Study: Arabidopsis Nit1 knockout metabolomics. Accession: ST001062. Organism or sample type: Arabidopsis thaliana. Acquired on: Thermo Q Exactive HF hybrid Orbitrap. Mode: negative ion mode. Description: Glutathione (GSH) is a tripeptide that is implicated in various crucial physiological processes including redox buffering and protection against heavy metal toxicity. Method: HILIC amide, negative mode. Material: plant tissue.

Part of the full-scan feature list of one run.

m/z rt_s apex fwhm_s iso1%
122.0237 458 4.4e6 3 8
87.0075 458 4.2e6 2 -
295.0673 458 3.5e6 4 -
172.0972 458 2.9e6 4 9
167.0202 458 1.2e6 5 -
189.0763 458 7.9e5 3 -
339.0938 458 7.7e5 2 -
158.0816 458 5.7e5 3 -
144.0656 458 4.8e5 2 -
114.0549 459 5.5e5 5 -
142.0499 459 1.5e6 3 -
111.0076 459 1.2e6 3 -
216.0511 459 6.8e5 4 -
331.0288 459 3.7e5 3 -
177.8871 459 3.5e5 4 -
344.0812 459 3.3e5 3 -
238.0357 459 5.1e6 4 13
145.0133 459 4.6e6 4 -
351.0572 459 2.2e6 3 9
85.0283 459 2.0e6 6 -
72.9918 459 1.2e6 4 -
355.0887 459 1.2e6 3 -
289.0180 459 7.1e5 5 -
131.1590 459 6.8e5 3 -
219.0507 459 5.9e5 4 -
134.9069 459 5.8e5 3 -
132.5923 459 4.2e5 3 -
339.1090 459 4.0e5 4 -
133.4357 459 3.9e5 3 -
296.0708 459 3.8e5 3 -
160.0244 459 3.8e5 2 -
207.0331 459 3.6e5 5 -
193.0349 460 1.2e6 5 -
174.0163 460 9.8e5 2 -
218.0667 460 4.3e5 2 -
185.0214 460 3.7e6 2 -
242.0518 460 1.9e6 2 -
158.0452 460 1.1e6 3 -
215.0324 460 1.0e6 2 -
193.0712 460 8.7e5 5 -
144.0293 460 8.3e5 2 -
149.0125 460 6.3e5 4 -
510.1922 460 6.0e5 2 -
159.0292 460 5.2e5 4 -
194.0487 460 3.9e5 2 -
272.0627 461 3.3e6 3 5
359.1200 461 2.6e6 2 -
177.0398 461 1.9e6 4 7
360.1146 461 1.3e6 3 -
315.0938 461 1.2e6 1 -
233.0799 461 8.1e5 4 -
389.1308 461 7.1e5 2 -
234.0231 461 6.7e5 2 -
338.1096 461 6.4e5 2 -
361.0551 461 4.1e5 2 -
395.0962 461 3.8e5 2 -
162.0400 461 1.9e6 2 -
467.1675 461 1.4e6 3 -
302.0731 461 1.0e6 3 -
146.9650 461 6.3e5 5 -
316.0887 461 5.5e5 2 -
299.0986 462 2.3e6 3 12
245.0434 462 7.8e5 3 -
253.0930 462 7.7e5 3 12
201.0877 462 3.3e5 2 -
209.0663 462 3.3e6 4 9
91.0025 462 1.9e6 12 -
239.0595 462 1.3e6 4 6
267.0547 462 1.1e6 6 -
205.0713 462 3.5e5 5 -
128.9586 462 3.4e5 14 -
255.0723 462 3.3e5 3 -
382.1008 463 1.1e6 2 15
309.1194 463 1.9e6 4 15
132.0657 464 1.0e6 2 -
500.1419 464 4.0e5 3 39
105.0182 464 1.6e6 5 -
217.9916 464 7.6e5 8 -
203.0669 464 7.4e5 2 -
71.0125 465 1.3e6 7 -
154.9977 465 1.3e6 4 6
215.0195 465 8.5e5 4 8
260.0237 465 8.4e5 2 20
237.0438 465 5.4e5 8 -
277.0202 465 4.6e5 3 7
259.0098 465 4.6e5 3 -
295.0310 465 3.2e5 3 -
91.0025 465 2.0e6 5 -
175.0353 465 4.8e5 2 -
132.0292 465 3.7e5 2 -
199.0243 466 4.1e5 3 -
176.0016 466 3.5e5 2 -
61.9870 467 3.3e6 2 -
103.0025 467 1.4e6 5 4
88.0391 467 1.3e6 1 -
75.0075 467 7.5e5 3 -
411.0786 467 6.6e5 3 15
341.0913 467 4.4e5 9 17
433.0605 467 3.3e5 2 -
349.0892 467 1.0e6 2 -
380.0839 467 8.3e5 2 16
159.0403 467 4.6e5 3 -
305.0527 467 3.3e5 1 -
91.0025 468 2.0e6 6 -
252.0548 469 4.1e5 3 -
335.0623 469 7.7e5 3 12
261.0730 469 6.3e5 2 -
416.0687 469 5.7e5 3 16
409.1356 469 5.3e5 3 24
162.0222 469 4.9e5 2 -
343.1248 470 1.8e6 3 12
89.0232 470 1.4e6 5 -
314.0885 470 4.2e5 2 15
247.0571 470 4.2e5 2 -
269.0704 470 4.1e5 6 -
365.1456 470 3.5e5 3 18
297.1193 470 9.7e5 3 14
360.1151 470 7.8e5 3 12
191.0555 471 3.5e6 5 7
225.0039 471 2.1e6 6 10
101.0232 471 9.0e5 2 -
282.0291 471 7.0e5 2 12
254.0671 471 5.6e5 2 -
193.0349 471 6.1e5 3 4
159.0767 471 4.5e5 3 -
91.0024 472 1.9e6 4 -
133.0494 472 3.4e6 4 5
173.0084 472 3.2e6 2 6
101.0232 472 7.9e5 4 -
111.0076 472 6.8e5 2 -
174.0401 473 3.4e6 3 7
353.0997 473 7.0e5 2 22
237.0914 473 1.0e6 2 7
115.0389 473 6.2e5 3 -
506.1522 473 4.3e5 2 24
337.0780 474 1.2e6 3 15
245.1143 474 5.3e5 2 -
219.0508 474 3.8e5 8 -
124.9904 474 3.6e5 2 -
210.9914 474 3.5e5 2 -
281.0880 474 6.6e5 3 16
155.0453 474 6.2e5 2 -
91.0025 475 1.9e6 4 -
159.0766 476 2.8e6 4 6
144.0293 476 9.6e5 4 -
130.0496 477 4.8e5 2 -
133.0225 477 4.3e5 5 -
252.0549 478 2.7e6 3 -
132.9839 478 2.0e6 5 -
294.0446 478 7.8e5 9 -
277.0545 478 4.0e5 10 -
133.0799 478 3.4e5 2 -
419.1411 478 4.4e6 3 17
174.0400 478 2.7e6 3 -
71.0125 478 2.2e6 4 3
133.0191 478 1.9e6 4 -
193.0712 478 1.7e6 4 10
72.9917 478 1.1e6 3 -
91.0580 478 1.0e6 4 -
75.0074 478 9.6e5 3 -
105.0181 478 8.8e5 4 -
87.0075 478 7.4e5 5 -
249.0616 478 5.8e5 4 -
360.1147 478 5.3e5 2 -
133.0241 478 4.2e5 4 -
227.9969 478 4.2e5 2 -
307.0675 478 3.6e5 2 -
237.0617 478 3.5e5 3 -
329.0881 478 3.4e5 2 -
142.9977 478 3.3e5 8 -
341.0912 478 3.2e5 3 -
163.0604 478 4.9e6 3 6
287.0523 478 3.3e6 2 12
89.0232 478 2.7e6 5 -
188.0559 478 2.3e6 4 10
132.9861 478 2.1e6 4 -
133.0399 478 1.9e6 4 -
133.0071 478 1.6e6 5 -
133.0085 478 1.6e6 4 -
129.0183 478 1.5e6 7 -
239.0594 478 1.4e6 4 -
375.1148 478 1.4e6 5 12
345.1040 478 1.3e6 4 17
117.0182 478 1.1e6 4 -
111.0188 478 9.0e5 3 -
133.0208 478 8.1e5 4 -
158.0451 478 8.0e5 4 -
237.0435 478 8.0e5 4 -
359.1198 478 6.8e5 4 -
85.0281 478 5.9e5 3 -
195.0326 478 4.2e5 3 -
221.0665 478 4.1e5 3 -
146.9650 478 4.1e5 6 -
218.0666 478 3.5e5 7 -
401.0940 478 3.4e5 4 -
374.0942 478 3.2e5 2 -
181.0597 478 3.2e5 3 -
132.5922 478 3.2e5 4 -
133.0414 479 2.3e6 3 -
417.0795 479 1.8e6 2 21
205.0713 479 6.2e5 4 -
154.9977 479 5.0e5 4 -
148.0322 479 4.1e5 4 -
202.0717 479 4.0e5 3 -
232.0825 479 3.8e5 1 -
221.0488 479 3.5e5 4 -
171.0403 479 3.2e5 8 -
303.0724 479 3.1e6 3 12
366.0679 479 5.4e5 2 -
159.0291 479 4.3e5 4 -
154.9647 480 3.6e5 2 -
91.0024 480 2.0e6 5 -
160.0607 480 1.6e6 2 -
131.0452 480 6.9e5 2 -
215.0229 480 6.5e5 2 -
174.0512 480 5.1e5 2 -
493.1782 483 1.9e6 2 17
146.0813 483 8.4e5 3 -
307.0674 483 5.3e5 3 -
346.0993 483 3.2e6 3 11
159.0767 483 1.2e6 3 6
449.1517 483 7.9e5 4 -
341.0913 483 7.3e5 3 -
251.0773 483 6.2e5 2 -
110.9840 483 5.5e5 1 -
475.1310 483 4.7e5 3 18
319.0802 483 4.3e5 3 -
463.1674 483 4.0e5 2 -
395.0963 484 2.7e6 5 11
129.0183 484 1.7e6 4 -
183.9737 484 8.0e5 2 -
253.0389 484 4.6e5 6 -
494.1188 484 4.2e5 2 -
96.9588 484 4.2e5 3 -
111.0076 484 4.0e5 9 -
91.0025 484 1.9e6 5 -
239.0772 484 1.5e6 3 9
302.0731 484 1.3e6 3 7
450.1555 484 3.2e5 3 -
310.0573 485 1.7e6 3 12
351.0701 485 1.0e6 4 10
78.9578 485 1.0e6 2 -
266.0672 485 4.0e5 3 -
318.0945 485 3.6e5 2 -
61.9870 486 4.9e6 7 -
99.0076 486 4.2e5 6 -
119.0531 487 1.6e6 1 -
427.1178 487 6.5e5 3 -
129.0183 487 2.3e6 4 4
295.1036 487 2.3e6 3 13
184.0245 487 2.2e6 9 9
78.9578 487 1.8e6 4 -
131.0339 487 1.6e6 2 -
389.1305 487 1.3e6 3 20
156.0294 487 1.1e6 8 -
193.0349 487 7.7e5 4 -
375.0602 487 7.6e5 2 -
255.0003 487 6.7e5 10 -
265.0390 487 5.2e5 4 -
305.0451 487 4.9e5 5 -
291.0483 487 4.9e5 3 -
233.0778 487 4.7e5 2 -
402.1621 487 4.6e5 2 -
278.0519 487 4.4e5 3 -
263.0676 487 4.2e5 2 -
85.0282 487 4.2e5 4 -
205.0712 487 3.7e5 5 -
244.9599 487 3.3e5 4 -
250.0392 487 3.2e5 4 -
89.0232 488 1.5e6 4 -
133.0417 488 1.4e6 3 -
132.9861 488 1.3e6 2 -
163.0240 488 1.3e6 5 -
133.0191 488 1.2e6 4 -
345.1040 488 1.0e6 3 -
174.0401 488 9.7e5 4 -
375.1148 488 8.5e5 3 21
211.0704 488 8.4e5 4 -
204.0872 488 8.1e5 3 -
285.0859 488 6.1e5 3 -
259.0914 488 5.6e5 4 -
395.1194 488 4.9e5 3 14
186.0377 488 3.8e5 6 -
209.0774 488 3.4e5 3 -
119.0532 488 4.3e6 3 16
72.9918 488 1.5e6 3 -
133.0073 488 1.1e6 4 -
133.0085 488 1.1e6 3 -
320.0544 488 9.2e5 2 -
189.0036 488 6.5e5 3 -
75.0074 488 6.1e5 7 -
230.0433 488 6.1e5 3 -
72.0078 488 5.9e5 3 -
207.0143 488 4.0e5 3 -
88.9868 488 3.6e5 3 -
209.0124 488 3.4e5 4 -
101.0232 488 1.9e6 3 -
160.0607 488 1.8e6 2 -
103.0025 488 1.1e6 5 -
347.0386 488 9.1e5 5 -
175.0606 488 5.4e5 4 -
204.0510 488 5.2e5 2 -
237.0616 488 4.6e5 3 -
269.0703 488 4.5e5 7 -
359.1200 488 3.8e5 4 -
136.9903 488 3.6e5 3 -
206.0854 488 3.5e5 3 -
160.0243 489 2.8e6 2 -
215.0228 489 2.1e6 4 3
370.0994 489 2.0e6 2 14
131.0339 489 1.9e6 2 -
321.0579 489 1.3e6 2 -
132.9845 489 1.2e6 4 -
133.0399 489 9.9e5 6 -
326.0732 489 7.6e5 2 -
340.0888 489 7.4e5 2 -
203.1033 489 6.2e5 3 -
272.0183 489 5.6e5 2 -
304.0343 489 4.2e5 2 -
351.1301 489 3.8e5 3 -
271.0099 489 3.3e5 8 -
243.0622 489 2.7e6 4 10
568.0842 489 3.6e5 2 -
101.0232 490 4.2e6 2 4
205.0350 490 1.4e6 3 -
286.0571 490 1.2e6 2 17
237.0074 490 6.2e5 8 -
201.0989 490 3.4e5 4 -
332.0837 490 3.2e5 2 -
94.9796 490 1.5e6 2 -
101.0232 492 1.7e6 10 -
265.0567 492 9.9e5 2 -
132.0656 493 2.5e6 2 6
231.0985 493 1.2e6 5 11
124.0063 493 3.0e6 2 -
166.0171 493 2.3e6 2 5
204.0509 494 6.5e5 4 -
160.0607 494 3.3e6 4 7
91.0024 494 1.9e6 4 -
232.0461 494 3.7e5 4 -
300.0728 495 1.1e6 3 17
256.0828 495 8.1e5 3 17
335.0260 495 4.2e5 8 -
122.0237 495 4.1e5 3 -
188.0559 495 2.4e6 5 7
128.0343 495 2.3e6 10 -
353.0364 495 8.8e5 9 -
271.0686 495 5.2e5 3 -
291.0474 495 4.5e5 5 -
460.0927 495 3.6e5 3 -
255.0545 496 4.7e6 4 9
89.0232 496 2.4e6 3 -
220.0460 496 1.0e6 2 25
103.0025 496 9.5e5 5 -
105.0182 496 7.2e5 3 -
175.0605 496 6.3e5 6 -
146.9650 496 5.8e5 3 -
224.0773 496 5.8e5 6 -
112.9845 496 5.6e5 13 -
148.0322 496 5.1e5 3 13
181.0595 496 4.1e5 3 -
331.0886 496 3.9e5 4 -
249.0075 496 3.8e5 5 -
359.1199 496 3.4e5 4 -
207.0506 496 3.8e6 3 8
193.0348 496 3.8e6 4 7
163.0604 496 2.8e6 3 7
131.0340 496 2.6e6 5 -
71.0125 496 1.9e6 4 -
290.0885 496 1.7e6 5 10
321.0830 496 1.4e6 7 -
174.0401 496 1.3e6 3 -
402.0893 496 1.1e6 2 -
237.0437 496 8.8e5 3 -
158.0451 496 6.5e5 3 -
75.0074 496 6.2e5 4 -
232.9311 496 5.5e5 11 -
376.1097 496 5.1e5 3 -
154.9978 496 5.0e5 3 -
339.0934 496 4.2e5 3 -
265.0391 496 4.2e5 3 -
219.0619 496 3.6e5 2 -
236.0889 496 3.5e5 2 -
219.0508 496 3.3e5 5 -
74.0235 497 3.6e6 2 1
173.0924 497 3.0e6 2 7
312.0953 497 1.7e6 5 13
337.0780 497 1.3e6 2 -
72.9918 497 9.4e5 3 -
254.0154 497 6.6e5 3 -
245.0779 497 6.2e5 2 -
384.0787 497 4.4e5 2 -
205.0713 497 3.8e5 4 -
374.0942 497 3.7e5 3 -
91.0025 497 2.0e6 7 -
245.1143 498 1.0e6 3 -
515.2096 498 6.7e5 2 -
113.0233 498 3.9e5 3 -
311.0446 498 3.8e5 2 -
453.1019 498 1.4e6 3 18
